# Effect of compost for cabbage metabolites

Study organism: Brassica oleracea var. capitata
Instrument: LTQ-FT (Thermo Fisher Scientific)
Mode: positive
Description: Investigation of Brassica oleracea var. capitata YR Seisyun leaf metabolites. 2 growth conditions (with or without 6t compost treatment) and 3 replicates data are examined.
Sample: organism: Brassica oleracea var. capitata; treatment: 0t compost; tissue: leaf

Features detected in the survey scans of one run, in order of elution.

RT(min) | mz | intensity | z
8.09 | 234.061 | 9.6e3 | -
8.14 | 409.019 | 1.9e4 | -
8.19 | 382.029 | 1.4e4 | -
8.19 | 224.185 | 1.1e4 | -
8.22 | 906.428 | 1.9e4 | 1
8.25 | 230.990 | 2.6e4 | -
8.25 | 329.006 | 1.1e4 | -
8.28 | 1103.701 | 2.5e4 | -
8.28 | 438.980 | 2.4e4 | -
8.28 | 198.185 | 1.1e4 | -
8.31 | 906.929 | 1.4e4 | 2
8.34 | 310.113 | 1.2e4 | -
8.41 | 381.035 | 1.9e4 | -
8.41 | 309.997 | 1.1e4 | -
8.44 | 438.980 | 2.2e4 | -
8.44 | 391.284 | 1.4e4 | -
8.44 | 324.207 | 9.1e3 | -
8.47 | 236.184 | 3.2e4 | -
8.47 | 159.113 | 2.0e4 | -
8.50 | 310.113 | 1.1e4 | -
8.50 | 541.280 | 1.0e4 | -
8.53 | 441.066 | 1.6e4 | -
8.63 | 381.035 | 1.7e4 | -
8.66 | 159.113 | 1.9e4 | -
8.70 | 441.066 | 2.0e4 | -
8.70 | 437.972 | 1.4e4 | -
8.70 | 308.000 | 1.1e4 | -
8.73 | 210.061 | 3.4e4 | -
8.73 | 188.016 | 1.2e4 | -
8.76 | 198.185 | 1.0e4 | -
8.76 | 224.185 | 9.5e3 | -
8.79 | 236.184 | 3.1e4 | -
8.79 | 188.019 | 1.1e4 | -
8.82 | 1495.755 | 1.3e4 | -
8.82 | 541.281 | 1.2e4 | -
8.86 | 195.087 | 1.4e4 | -
8.86 | 811.377 | 1.4e4 | -
8.86 | 324.207 | 9.9e3 | -
8.90 | 249.206 | 2.3e4 | -
8.90 | 308.091 | 1.5e4 | -
8.90 | 308.000 | 9.1e3 | -
8.93 | 1123.677 | 1.4e4 | -
8.93 | 391.284 | 1.1e4 | -
8.96 | 198.185 | 9.1e3 | -
9.02 | 540.612 | 3.0e4 | 3
9.02 | 818.913 | 9.8e3 | -
9.05 | 188.019 | 8.8e3 | -
9.10 | 266.232 | 4.1e4 | -
9.10 | 360.150 | 1.3e4 | -
9.10 | 171.076 | 1.2e4 | -
9.13 | 1120.727 | 2.1e4 | -
9.13 | 198.185 | 9.8e3 | -
9.13 | 308.000 | 9.3e3 | -
9.19 | 171.076 | 1.8e4 | -
9.22 | 1124.680 | 1.1e4 | -
9.22 | 391.284 | 1.0e4 | -
9.26 | 381.035 | 1.3e4 | -
9.29 | 223.532 | 8.4e3 | -
9.34 | 811.918 | 2.2e4 | -
9.40 | 469.353 | 2.1e4 | -
9.40 | 188.019 | 1.1e4 | -
9.40 | 198.185 | 9.9e3 | -
9.43 | 236.184 | 2.9e4 | -
9.47 | 195.087 | 9.9e3 | -
9.53 | 1495.757 | 1.1e4 | -
9.58 | 382.029 | 1.8e4 | -
9.58 | 224.185 | 1.0e4 | -
9.61 | 308.000 | 9.9e3 | -
9.64 | 249.206 | 1.9e4 | -
9.68 | 469.353 | 2.5e4 | -
9.68 | 223.529 | 9.2e3 | -
9.68 | 1147.756 | 8.8e3 | -
9.74 | 610.210 | 1.2e4 | 1
9.74 | 188.016 | 1.1e4 | -
9.74 | 382.029 | 1.0e4 | -
9.77 | 551.853 | 1.4e4 | -
9.86 | 324.207 | 1.2e4 | -
9.86 | 1146.752 | 1.2e4 | -
9.86 | 470.356 | 1.2e4 | -
9.89 | 612.207 | 1.8e4 | -
9.89 | 391.284 | 1.1e4 | -
9.89 | 198.185 | 9.2e3 | -
9.89 | 405.197 | 8.9e3 | -
9.98 | 195.087 | 1.1e4 | -
10.01 | 1495.755 | 1.5e4 | -
10.01 | 1139.650 | 1.0e4 | -
10.06 | 224.185 | 1.3e4 | -
10.11 | 391.284 | 9.5e3 | -
10.17 | 631.007 | 2.0e4 | -
10.17 | 906.428 | 2.0e4 | -
10.17 | 801.307 | 8.6e3 | -
10.19 | 402.083 | 2.2e4 | -
10.19 | 234.060 | 2.0e4 | -
10.19 | 380.038 | 9.2e3 | -
10.22 | 210.058 | 4.5e4 | -
10.22 | 230.990 | 2.2e4 | -
10.22 | 162.076 | 1.9e4 | -
10.22 | 249.206 | 1.9e4 | -
10.22 | 385.061 | 1.7e4 | -
10.22 | 601.046 | 1.6e4 | -
